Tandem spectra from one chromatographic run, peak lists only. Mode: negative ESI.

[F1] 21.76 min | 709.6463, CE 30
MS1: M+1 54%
81.9170 18
213.0775 100
223.8270 18
302.8270 36
399.7184 17
403.4044 22
440.3483 18
627.6024 21

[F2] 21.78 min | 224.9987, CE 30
52.0490 22
78.9568 22
111.0052 100
130.9919 23
163.8868 38
164.8943 46
181.0077 49
224.9989 50

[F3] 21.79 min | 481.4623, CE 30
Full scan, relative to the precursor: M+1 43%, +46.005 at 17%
59.0127 83
140.8138 34
152.1025 35
156.2012 31
211.0862 71
302.8356 47
367.2042 33
451.4525 62
481.4624 100

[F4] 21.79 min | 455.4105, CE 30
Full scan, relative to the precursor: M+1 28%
96.0404 70
168.8827 78
211.2664 100
213.2600 72
315.8959 71
370.7104 72

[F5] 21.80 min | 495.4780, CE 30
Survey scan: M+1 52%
50.0784 31
59.0127 41
71.0440 38
77.9988 31
87.9410 32
91.0591 30
130.8980 37
139.9587 33
211.0018 77
211.0227 39
275.2195 36
302.8262 40
330.7015 36
389.8895 39
495.4773 100

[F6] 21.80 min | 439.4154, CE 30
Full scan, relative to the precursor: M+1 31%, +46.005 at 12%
56.0881 14
59.0127 21
61.0348 14
62.0083 19
74.0396 12
150.0119 16
209.9402 14
211.0673 14
211.0781 100
211.0909 60
211.0961 26
227.0359 16
280.1249 16
302.8199 21
302.8376 36
352.9393 15
364.7839 20
389.7335 17
395.3889 24
432.0065 15
439.4151 87

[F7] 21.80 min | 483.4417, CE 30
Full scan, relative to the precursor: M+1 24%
93.9090 64
119.1207 69
211.0583 65
211.0668 100
211.0936 65
299.1649 73
303.3446 67
317.0093 73
318.6738 78
394.9680 70
483.4421 99

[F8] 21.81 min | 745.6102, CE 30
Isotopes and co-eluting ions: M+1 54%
64.0905 84
125.1646 82
188.9510 87
201.0199 88
211.0308 80
232.9717 88
234.7483 78
302.8255 99
366.7904 90
461.5344 94
570.2426 93
680.8308 97
699.6086 100

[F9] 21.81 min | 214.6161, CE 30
83.8852 96
101.9222 100
188.0368 96
188.2268 95
190.1531 95

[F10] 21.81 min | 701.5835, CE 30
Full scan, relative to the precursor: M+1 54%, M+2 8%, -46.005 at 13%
62.0214 64
72.9068 57
127.9124 46
144.0234 46
148.8200 52
186.9321 58
210.7509 89
243.1792 50
293.1891 59
302.8202 100
302.8408 95
432.9706 65

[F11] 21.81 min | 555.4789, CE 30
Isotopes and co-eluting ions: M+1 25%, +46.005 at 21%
62.0712 36
74.9205 23
174.9472 21
220.1968 26
250.7577 23
260.8985 33
302.8375 100
331.0751 23
376.4614 26

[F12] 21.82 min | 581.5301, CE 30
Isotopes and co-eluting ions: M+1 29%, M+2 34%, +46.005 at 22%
85.9293 39
88.0926 40
91.0209 46
215.0023 78
215.0134 100
302.8322 85
314.2065 39
535.1375 48
565.5021 93

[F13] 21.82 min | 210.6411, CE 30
100.9072 43
106.9401 44
112.9846 100
160.9888 50
167.1072 97

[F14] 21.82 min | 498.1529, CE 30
109.9156 26
172.0035 25
254.0929 64
302.8311 100
392.8329 26
407.7801 28
453.5356 29
481.3742 33

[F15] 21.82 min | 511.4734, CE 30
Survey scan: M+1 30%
58.9566 22
61.9509 24
210.9099 100
210.9274 50
302.8249 45
511.4742 55

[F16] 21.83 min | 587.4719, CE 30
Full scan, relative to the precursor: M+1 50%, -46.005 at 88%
50.0768 21
62.0630 25
139.0515 27
145.8877 24
194.1364 27
283.8319 27
297.2139 23
302.8324 100
313.3275 28
322.6958 24
376.2657 30
403.9730 30
463.7952 26

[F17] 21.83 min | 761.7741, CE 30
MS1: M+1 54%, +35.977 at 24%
62.0647 31
172.0714 26
294.0045 31
302.8364 100
514.4131 32
531.8570 30
555.0137 27

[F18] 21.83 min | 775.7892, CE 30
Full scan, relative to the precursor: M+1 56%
276.9242 24
302.8275 100
341.8641 25
356.2004 26
370.0062 27
402.4221 24
498.2540 23
537.5728 25
702.3845 34

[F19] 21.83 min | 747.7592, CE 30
106.9603 51
302.8232 100
302.8532 53
325.2174 63
386.7107 52
459.3996 60
464.7301 57

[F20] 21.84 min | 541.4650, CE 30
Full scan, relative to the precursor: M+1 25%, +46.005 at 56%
66.0262 16
70.9194 18
91.0208 35
210.7687 35
210.7865 100
210.8029 21
232.8030 16
273.0289 18
289.2418 16
299.8184 19
302.8316 38
433.9639 19
490.9120 25

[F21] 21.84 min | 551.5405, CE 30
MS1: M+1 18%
59.0127 36
60.9136 25
62.0525 32
72.0303 29
77.9930 26
87.0261 23
129.0720 23
132.9022 27
143.0949 27
158.8193 24
235.8068 29
248.8969 22
282.9245 25
301.6888 27
302.8273 100
446.4447 29
521.5312 44
551.5397 55

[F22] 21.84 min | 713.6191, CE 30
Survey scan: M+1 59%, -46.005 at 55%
62.0425 52
116.0841 32
119.9838 29
192.0498 27
234.7901 31
302.8281 100
302.8456 31
353.2770 34
650.6330 30
679.5837 34

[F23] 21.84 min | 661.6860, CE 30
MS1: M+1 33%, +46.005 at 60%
50.0237 45
144.1505 51
163.9315 46
194.1760 50
218.8419 47
265.7154 45
281.0260 44
287.0903 50
302.8328 98
312.2789 52
336.2737 48
376.3859 50
405.7034 52
583.0356 49
661.6870 100

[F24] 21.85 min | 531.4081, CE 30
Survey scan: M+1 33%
146.8373 20
210.8231 100
210.8409 30
210.8560 21
230.0161 23
264.9249 21
302.8312 34
304.1833 21
357.6998 21
527.3925 27

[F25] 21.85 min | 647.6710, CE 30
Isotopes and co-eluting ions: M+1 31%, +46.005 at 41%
60.0903 36
72.0027 33
87.9527 35
88.0382 32
127.0507 31
159.1702 34
187.8518 30
285.8410 35
294.6982 38
302.8299 65
418.3716 38
431.1867 34
467.8387 34
600.0638 32
644.2220 36
647.6725 100

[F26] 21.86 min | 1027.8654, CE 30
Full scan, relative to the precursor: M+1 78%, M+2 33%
72.4249 26
76.6581 24
212.3884 100
212.4001 92
228.4879 25
260.6329 27
287.4196 28
302.8212 46
360.4413 29
680.2019 29

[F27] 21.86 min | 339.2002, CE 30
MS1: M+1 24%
59.9208 20
62.0512 31
68.0846 20
73.9132 20
78.0596 24
84.0870 22
229.7710 25
256.8077 21
267.3326 24
276.7680 20
302.8240 62
339.1994 100

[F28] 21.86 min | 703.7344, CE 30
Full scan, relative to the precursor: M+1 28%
57.0279 56
58.9311 50
77.9127 47
151.0096 49
228.0655 46
233.1031 55
238.9676 56
302.8286 100
332.6837 54
679.1949 54

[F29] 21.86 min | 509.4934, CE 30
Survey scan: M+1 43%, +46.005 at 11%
51.9687 17
59.0127 54
61.9495 18
161.8094 23
173.2065 20
196.8092 22
210.9132 31
210.9214 23
210.9404 24
215.0026 49
277.0046 25
283.2724 24
302.8335 35
342.7365 22
479.4830 58
509.4937 100

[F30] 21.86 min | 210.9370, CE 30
75.0414 85
112.9846 100
167.1069 92

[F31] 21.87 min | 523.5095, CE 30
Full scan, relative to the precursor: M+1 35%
59.0127 52
210.1008 28
210.8585 51
210.8818 33
214.9932 32
215.0034 76
302.8306 54
315.8951 28
365.3892 29
375.3253 23
439.6996 26
484.1458 27
523.5088 100

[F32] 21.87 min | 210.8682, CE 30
84.0413 53
109.0925 43
112.9848 100
123.9698 44
207.1481 53

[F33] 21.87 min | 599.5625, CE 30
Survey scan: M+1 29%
54.2613 23
60.1993 23
71.3328 24
104.6210 21
126.6068 22
210.5685 100
210.5881 80
210.6060 21
210.6221 28
214.6485 38
214.6587 50
214.6698 50
235.4042 24
235.4517 24
266.5315 23
302.8232 35
528.3206 27

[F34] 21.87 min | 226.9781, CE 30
56.0285 2
62.0239 3
68.9946 19
71.9392 2
108.8469 2
112.9845 100
158.9773 2
163.8531 3

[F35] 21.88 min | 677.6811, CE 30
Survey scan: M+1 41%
53.0203 34
59.0128 36
88.0102 30
93.0537 32
156.9387 35
199.7734 45
228.1658 33
302.8232 100
626.1536 39

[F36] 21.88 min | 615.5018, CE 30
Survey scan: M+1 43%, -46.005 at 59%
52.9593 28
138.0075 31
144.9370 32
270.0028 33
302.8336 100
417.1746 39
450.3323 38
578.2929 46

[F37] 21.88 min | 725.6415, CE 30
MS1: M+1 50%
55.9958 33
76.0998 33
77.0074 36
112.8722 35
240.7601 38
250.2919 35
270.0399 42
302.8241 100
302.8418 63
305.3060 35
309.7080 34
356.9572 35
463.9032 38
600.0621 43

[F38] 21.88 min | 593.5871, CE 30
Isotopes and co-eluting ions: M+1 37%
61.9963 9
80.0286 9
108.8854 9
161.0771 9
210.8515 16
210.8611 100
249.1052 13
273.0769 11
302.8333 29
593.5886 15

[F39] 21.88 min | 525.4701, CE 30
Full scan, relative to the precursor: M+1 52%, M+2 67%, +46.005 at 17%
62.0681 35
87.8967 21
91.0209 68
130.9982 25
265.0161 26
278.9386 25
302.8342 100
509.4401 35

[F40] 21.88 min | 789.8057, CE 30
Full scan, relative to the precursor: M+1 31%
110.9277 23
137.1202 27
302.8289 100
308.0991 25
701.8508 42
725.1207 27

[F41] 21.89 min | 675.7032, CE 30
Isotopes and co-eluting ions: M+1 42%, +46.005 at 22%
64.9529 42
74.9930 39
80.9330 43
87.9883 43
88.0965 41
105.0359 47
243.7811 43
250.1942 41
297.1539 42
302.8343 72
336.1555 53
336.1982 43
457.0249 44
470.3030 42
475.5243 44
645.5925 50
652.7971 54
675.7023 100

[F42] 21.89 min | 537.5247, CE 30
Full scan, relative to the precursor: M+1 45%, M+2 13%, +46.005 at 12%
51.9403 8
59.0127 19
62.0076 12
208.9254 9
211.0790 100
302.8308 27
393.1902 10
401.4365 10
452.4795 11
472.0394 11
507.5107 13
537.5255 21

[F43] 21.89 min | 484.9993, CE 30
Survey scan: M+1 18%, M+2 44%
127.1288 28
203.9647 45
211.0274 31
211.0638 99
211.0811 53
235.9544 34
242.7251 29
250.8855 26
253.0289 36
302.8271 53
377.0361 100
424.8328 30

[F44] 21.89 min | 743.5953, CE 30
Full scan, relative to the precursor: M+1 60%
61.0811 36
62.0481 49
302.8374 100
596.6415 44
624.1955 41
670.1630 48
701.6065 51

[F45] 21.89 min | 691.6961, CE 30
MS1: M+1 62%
52.0377 38
61.9927 51
87.9587 44
99.9173 42
142.0392 44
192.0924 40
192.7766 48
302.8339 100
628.7987 48

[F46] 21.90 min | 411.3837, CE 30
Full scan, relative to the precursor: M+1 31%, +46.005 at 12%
59.0127 27
62.0265 20
131.8929 21
249.2282 20
302.8300 75
320.1435 20
367.3547 22
411.3831 100

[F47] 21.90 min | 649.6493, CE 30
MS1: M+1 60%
104.0055 51
122.9262 67
155.1096 57
277.9424 60
302.8363 100
485.1373 56
485.1780 62
649.6454 70

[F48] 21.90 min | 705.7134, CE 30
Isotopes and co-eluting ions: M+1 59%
59.0127 23
61.9567 25
147.1687 20
214.1984 100
247.2316 21
267.2548 19
298.8701 23
302.8367 25
319.2489 24
561.3785 25
568.2977 23
569.0707 31
572.4633 25
705.7142 32

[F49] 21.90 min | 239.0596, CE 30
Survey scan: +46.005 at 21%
52.0422 8
74.9300 8
195.1387 22
223.0277 100

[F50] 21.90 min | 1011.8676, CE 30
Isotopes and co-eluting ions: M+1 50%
270.7151 57
302.8078 67
302.8201 100
302.8415 98
417.0455 62
509.2209 65

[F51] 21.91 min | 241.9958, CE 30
62.0430 31
62.0733 31
79.9564 30
90.9477 24
127.0230 26
136.0213 22
197.9862 25
218.9759 100
237.0214 61
241.9962 38

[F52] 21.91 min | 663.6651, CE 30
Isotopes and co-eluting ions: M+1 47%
90.9044 32
248.1514 28
249.0677 25
249.8082 28
301.3567 28
302.8332 100
333.9034 31
352.0833 29
572.3052 33

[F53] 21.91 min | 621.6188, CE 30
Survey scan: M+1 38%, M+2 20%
61.9553 39
62.0565 53
90.9902 35
99.9101 41
134.1715 33
272.1911 41
302.8398 100
490.9427 38
582.7128 45
610.3421 40
621.6194 43

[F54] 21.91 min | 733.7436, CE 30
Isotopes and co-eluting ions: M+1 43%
76.0583 43
102.0108 51
145.9011 41
221.0364 44
302.8390 100
493.7380 54
552.9988 52

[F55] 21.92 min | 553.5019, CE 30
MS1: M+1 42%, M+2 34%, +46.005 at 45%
61.9894 62
91.0211 63
104.0868 50
195.1409 51
218.0385 51
289.2490 49
302.8344 89
342.9722 50
407.0897 41
440.5182 47
472.0316 45
479.5473 48
500.6000 50
504.8050 44
512.4916 48
537.4705 100
549.1241 57

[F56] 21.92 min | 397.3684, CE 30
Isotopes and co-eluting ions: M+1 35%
59.0127 86
62.0107 38
96.0969 31
215.0022 73
215.0140 86
268.1860 37
302.8301 48
321.9565 35
397.3683 100

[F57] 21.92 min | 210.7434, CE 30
61.0176 50
62.0324 66
112.9844 100
124.1124 52
167.1066 67
170.1713 73

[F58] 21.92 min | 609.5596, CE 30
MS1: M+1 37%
85.9987 46
105.0333 45
143.0379 46
143.9363 37
171.8391 43
185.0123 51
194.0875 42
215.0032 100
302.8373 48

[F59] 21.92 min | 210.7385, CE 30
67.8335 53
79.7617 52
88.7237 48
89.5892 63
97.5970 51
112.9845 100
121.5115 49
132.4002 52
161.3970 51
162.5632 48
166.3916 49
167.1076 62
175.4624 52

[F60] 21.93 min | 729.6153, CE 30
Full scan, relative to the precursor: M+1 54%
51.9516 23
58.0757 25
62.0536 42
71.9353 24
302.8261 100
309.7347 26
389.6852 36
596.1227 28
644.3906 25
701.0728 36

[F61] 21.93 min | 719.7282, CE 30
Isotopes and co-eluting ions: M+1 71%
56.9680 80
113.0391 73
113.0983 76
133.0683 77
163.8695 75
165.0705 81
173.1843 77
203.0727 91
262.7612 88
302.8372 100
409.4369 79
472.6674 88
719.7273 97

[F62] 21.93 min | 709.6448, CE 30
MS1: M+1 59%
62.0370 41
162.1930 29
167.1532 27
271.8787 33
302.8306 100
321.2133 30
377.8402 29
404.9460 31

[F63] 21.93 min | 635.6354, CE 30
88.9158 9
97.9677 10
136.0454 9
155.1153 10
186.8940 10
210.9948 100
211.0071 17
302.8316 26
377.8517 11
470.1893 12
530.7011 11
536.0087 11
572.3407 11

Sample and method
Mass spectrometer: Thermo Q Exactive HF-X Orbitrap
Study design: Hep3B liver cells expressing wild type or I148M mutant PNPLA3 were grown with or without oleic acid to study effects on the cellular lipidome. The design crosses genotype with oleic acid supplementation, with three biological replicates and technical injections each.
Run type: pooled QC
Method: data-dependent MS2, negative mode
Run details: chromatography: Reversed phase; Thermo Accucore C30 (150 x 2.1mm,2.6um); material: Hep3B Cells
Study: Hep3B PNPLA3 wild type and PNPLA3(I148M) lipidomics
